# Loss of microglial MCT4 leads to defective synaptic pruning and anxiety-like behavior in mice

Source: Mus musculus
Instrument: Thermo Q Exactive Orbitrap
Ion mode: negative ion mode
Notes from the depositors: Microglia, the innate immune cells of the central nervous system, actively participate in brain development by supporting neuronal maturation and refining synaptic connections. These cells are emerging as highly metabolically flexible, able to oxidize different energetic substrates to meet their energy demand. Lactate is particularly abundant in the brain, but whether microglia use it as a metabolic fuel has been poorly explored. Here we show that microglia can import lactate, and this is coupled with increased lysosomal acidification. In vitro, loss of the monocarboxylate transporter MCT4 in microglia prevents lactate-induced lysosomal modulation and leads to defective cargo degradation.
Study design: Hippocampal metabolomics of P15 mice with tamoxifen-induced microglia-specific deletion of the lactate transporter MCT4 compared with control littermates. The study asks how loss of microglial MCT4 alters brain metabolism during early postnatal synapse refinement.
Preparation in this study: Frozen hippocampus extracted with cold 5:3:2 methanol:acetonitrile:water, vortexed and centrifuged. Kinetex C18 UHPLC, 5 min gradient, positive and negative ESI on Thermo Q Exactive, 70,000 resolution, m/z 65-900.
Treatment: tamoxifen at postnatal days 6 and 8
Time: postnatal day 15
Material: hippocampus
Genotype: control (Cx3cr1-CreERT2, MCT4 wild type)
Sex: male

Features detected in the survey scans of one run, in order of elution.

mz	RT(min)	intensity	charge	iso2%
746.512	2.92	8.2e4	-	-
772.528	2.92	7.3e4	-	-
392.283	2.92	3.1e4	-	-
524.278	2.92	2.8e4	1	-
774.540	2.92	2.4e4	-	-
389.343	2.92	1.6e4	-	-
528.272	2.92	1.5e4	-	-
537.382	2.92	9.0e3	-	-
116.932	2.92	8.2e3	-	-
521.389	2.92	8.1e3	-	-
165.018	2.92	7.3e3	-	-
116.971	2.92	7.0e3	-	-
239.092	2.92	7.0e3	-	-
125.898	2.92	6.7e3	-	-
191.093	2.92	6.6e3	-	-
84.019	2.92	6.4e3	-	-
97.064	2.92	5.7e3	-	-
85.028	2.92	5.6e3	-	-
222.120	2.92	5.1e3	-	-
172.025	2.92	1.8e4	-	-
146.022	2.92	1.1e4	-	-
528.309	2.92	8.4e3	-	-
140.045	2.92	7.8e3	-	-
154.027	2.92	7.7e3	-	-
119.043	2.92	7.1e3	-	-
197.046	2.92	5.3e3	-	-
148.033	2.93	9.4e3	-	-
179.056	2.93	7.2e3	-	-
135.055	2.93	7.1e3	-	-
151.061	2.93	6.8e3	-	-
213.077	2.93	5.8e3	-	-
243.100	2.93	5.6e3	-	-
170.010	2.93	5.3e3	-	-
214.036	2.93	5.1e3	-	-
199.097	2.93	5.0e3	-	-
155.070	2.93	4.8e3	-	-
729.624	2.94	4.8e4	1	-
65.060	2.94	4.3e4	-	-
315.253	2.94	3.2e4	-	-
495.318	2.94	1.8e4	-	-
313.192	2.94	1.2e4	-	-
613.559	2.94	1.1e4	-	-
109.998	2.94	7.3e3	-	-
115.029	2.94	7.2e3	-	-
152.045	2.94	6.4e3	-	-
357.279	2.95	4.6e4	-	-
291.210	2.95	3.8e4	-	-
561.436	2.95	1.7e4	-	-
337.236	2.95	1.3e4	-	-
225.053	2.95	1.1e4	-	-
155.022	2.95	9.0e3	-	-
202.036	2.95	8.2e3	-	-
194.905	2.95	7.9e3	-	-
191.056	2.95	7.4e3	-	-
135.038	2.95	7.1e3	-	-
228.088	2.95	6.8e3	-	-
145.027	2.95	6.6e3	-	-
208.062	2.96	7.3e3	-	-
125.899	2.97	8.6e3	-	-
105.019	2.97	6.5e3	-	-
235.073	2.97	5.3e3	-	-
93.044	2.98	6.1e3	-	-
563.504	2.98	3.4e4	-	-
106.043	2.98	1.8e4	-	-
70.312	2.98	1.8e4	-	-
121.059	2.98	8.5e3	-	-
123.038	2.98	8.1e3	-	-
236.068	2.98	5.2e3	-	-
174.066	2.98	5.2e3	-	-
141.019	2.99	7.3e4	-	-
317.225	2.99	5.5e4	-	-
327.254	2.99	4.4e4	1	-
773.532	2.99	3.9e4	-	-
755.640	2.99	3.4e4	1	-
443.355	2.99	3.1e4	-	-
67.950	2.99	2.0e4	-	-
319.222	2.99	1.8e4	-	-
148.061	2.99	1.4e4	-	-
392.319	2.99	1.3e4	-	-
363.250	2.99	9.8e3	-	-
129.044	2.99	8.6e3	-	-
204.088	2.99	8.6e3	-	-
154.027	2.99	8.3e3	-	-
369.267	2.99	7.5e3	-	-
165.019	2.99	7.4e3	-	-
187.025	2.99	7.2e3	-	-
251.104	2.99	7.1e3	-	-
297.243	2.99	7.0e3	-	-
187.097	2.99	6.7e3	-	-
241.084	2.99	6.6e3	-	-
740.522	2.99	5.6e3	-	-
794.545	2.99	5.6e3	-	-
99.044	2.99	5.5e3	-	-
309.174	2.99	5.4e3	-	-
219.175	2.99	5.1e3	-	-
775.545	3.00	9.4e3	-	-
197.046	3.00	5.3e3	-	-
239.059	3.02	6.0e3	-	-
80.915	3.02	5.6e3	-	-
125.023	3.02	5.1e3	-	-
121.028	3.03	4.3e4	-	-
116.933	3.03	8.0e3	-	-
389.267	3.03	7.0e3	-	-
136.990	3.03	5.5e3	-	-
786.507	3.03	4.9e3	-	-
403.288	3.03	4.8e3	-	-
637.559	3.04	9.6e3	-	-
222.120	3.04	6.7e3	-	-
133.027	3.04	6.7e3	-	-
264.100	3.04	6.6e3	-	-
238.084	3.04	6.3e3	-	-
451.292	3.04	5.4e3	-	-
223.037	3.04	4.8e3	-	-
172.051	3.05	6.9e3	-	-
172.070	3.05	6.8e3	-	-
373.277	3.05	5.6e3	-	-
151.061	3.05	5.5e3	-	-
74.023	3.05	5.5e3	-	-
215.068	3.05	5.0e3	-	-
152.045	3.05	4.6e3	-	-
642.574	3.05	4.2e3	-	-
85.028	3.06	5.9e3	-	-
169.086	3.06	5.5e3	-	-
84.019	3.06	4.9e3	-	-
688.580	3.07	1.1e4	-	-
390.285	3.07	1.0e4	-	-
844.606	3.07	8.8e3	-	-
306.200	3.07	8.0e3	-	-
521.391	3.07	7.1e3	-	-
393.312	3.07	6.2e3	-	-
237.098	3.07	6.2e3	-	-
597.367	3.07	5.0e3	-	-
221.081	3.07	4.9e3	-	-
404.327	3.07	4.3e3	-	-
330.291	3.07	4.2e3	-	-
121.028	3.08	4.5e4	-	-
536.380	3.08	2.3e4	-	-
755.526	3.08	9.4e3	-	-
500.278	3.08	7.4e3	-	-
590.338	3.08	7.0e3	-	-
375.318	3.08	7.0e3	-	-
216.853	3.08	6.7e3	-	-
229.108	3.08	6.5e3	-	-
539.325	3.08	6.0e3	-	-
814.539	3.08	5.3e3	-	-
157.086	3.08	4.4e3	-	-
273.098	3.08	4.2e3	-	-
485.271	3.10	7.7e3	-	-
234.975	3.10	7.2e3	-	-
207.011	3.10	6.0e3	-	-
515.281	3.10	4.4e3	-	-
269.248	3.10	9.9e4	1	-
599.544	3.10	8.9e3	-	-
121.028	3.11	3.9e4	-	-
273.134	3.11	6.8e3	-	-
112.014	3.11	5.8e3	-	-
111.007	3.11	5.2e3	-	-
365.240	3.11	4.9e3	-	-
365.288	3.11	4.6e3	-	-
115.075	3.11	4.4e3	-	-
213.149	3.14	4.9e3	-	-
123.006	3.14	5.2e3	-	-
145.059	3.16	4.8e3	-	-
403.306	3.17	2.5e4	-	-
226.084	3.17	1.6e4	-	-
172.957	3.17	1.0e4	-	-
78.917	3.17	8.3e3	-	-
199.097	3.17	8.2e3	-	-
73.028	3.17	8.1e3	-	-
257.103	3.17	8.1e3	-	-
298.156	3.17	7.7e3	-	-
149.993	3.17	7.5e3	-	-
115.002	3.17	7.1e3	-	-
203.093	3.17	7.0e3	-	-
453.271	3.17	6.8e3	-	-
213.076	3.17	6.7e3	-	-
156.000	3.17	6.4e3	-	-
134.864	3.17	6.0e3	-	-
393.277	3.18	8.0e4	1	35
135.066	3.18	3.4e4	-	-
177.077	3.18	2.9e4	-	-
94.039	3.18	2.0e4	-	-
212.978	3.18	1.4e4	-	-
112.987	3.18	6.9e3	-	-
228.100	3.18	6.5e3	-	-
333.280	3.18	2.2e4	-	-
612.385	3.18	7.1e3	-	-
188.020	3.18	6.7e3	-	-
155.035	3.20	6.9e4	-	-
144.019	3.20	5.4e4	-	-
142.015	3.20	4.2e4	-	-
171.030	3.20	3.3e4	-	-
131.011	3.20	2.2e4	-	-
79.016	3.20	1.9e4	-	-
169.038	3.20	1.6e4	-	-
132.006	3.20	1.4e4	-	-
169.014	3.20	1.3e4	-	-
154.027	3.20	1.2e4	-	-
194.046	3.20	1.2e4	-	-
225.052	3.20	1.2e4	-	-
